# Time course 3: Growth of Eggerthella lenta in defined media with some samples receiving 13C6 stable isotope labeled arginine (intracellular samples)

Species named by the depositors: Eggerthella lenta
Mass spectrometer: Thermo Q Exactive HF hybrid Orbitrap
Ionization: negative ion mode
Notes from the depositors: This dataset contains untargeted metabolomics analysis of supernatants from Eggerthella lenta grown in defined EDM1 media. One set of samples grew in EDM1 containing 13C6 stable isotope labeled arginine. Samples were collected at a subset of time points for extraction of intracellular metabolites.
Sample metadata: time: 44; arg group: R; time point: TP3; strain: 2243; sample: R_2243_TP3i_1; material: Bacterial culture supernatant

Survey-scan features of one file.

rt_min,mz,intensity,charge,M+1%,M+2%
6.71,116.0254,3.4e4,-,-,-
6.72,166.8360,2.2e5,1,15,41
6.72,199.7945,1.7e5,-,-,-
6.72,199.7964,1.5e5,-,-,-
6.72,174.8872,6.5e4,-,-,-
6.72,195.0413,5.9e4,-,-,-
6.72,104.0354,5.0e4,-,-,-
6.72,189.8617,4.2e4,-,-,-
6.72,102.9488,3.9e4,-,-,-
6.72,152.8838,2.6e4,-,-,-
6.73,165.8440,2.2e5,-,-,-
6.73,195.8646,1.8e5,-,-,-
6.73,415.6472,1.8e5,-,-,-
6.73,111.0201,1.8e5,-,-,-
6.73,89.0245,1.6e5,-,-,-
6.73,164.8976,1.5e5,-,-,-
6.73,409.6566,1.1e5,-,-,-
6.73,206.8401,9.3e4,-,-,-
6.73,118.9261,9.2e4,-,-,-
6.73,417.6444,7.2e4,-,-,-
6.73,197.0265,6.8e4,-,-,-
6.73,198.5944,6.5e4,-,-,-
6.73,438.6640,5.4e4,-,-,-
6.73,159.0857,5.1e4,-,-,-
6.73,217.8541,5.1e4,-,-,-
6.73,117.9132,3.7e4,-,-,-
6.73,148.0439,3.5e4,-,-,-
6.73,193.7661,2.9e4,-,-,-
6.74,465.7190,8.3e4,-,-,-
6.74,184.0075,4.1e4,-,-,-
6.75,295.7364,1.4e5,-,-,-
6.75,299.7305,7.0e4,-,-,-
6.75,180.8999,4.1e4,-,-,-
6.75,255.7914,3.7e4,-,-,-
6.75,128.8780,3.0e4,-,-,-
6.76,469.7130,2.0e5,-,-,-
6.76,437.6880,1.8e5,-,-,-
6.76,467.7161,1.8e5,-,-,-
6.76,121.9046,1.7e5,-,-,-
6.76,277.7703,1.6e5,-,-,-
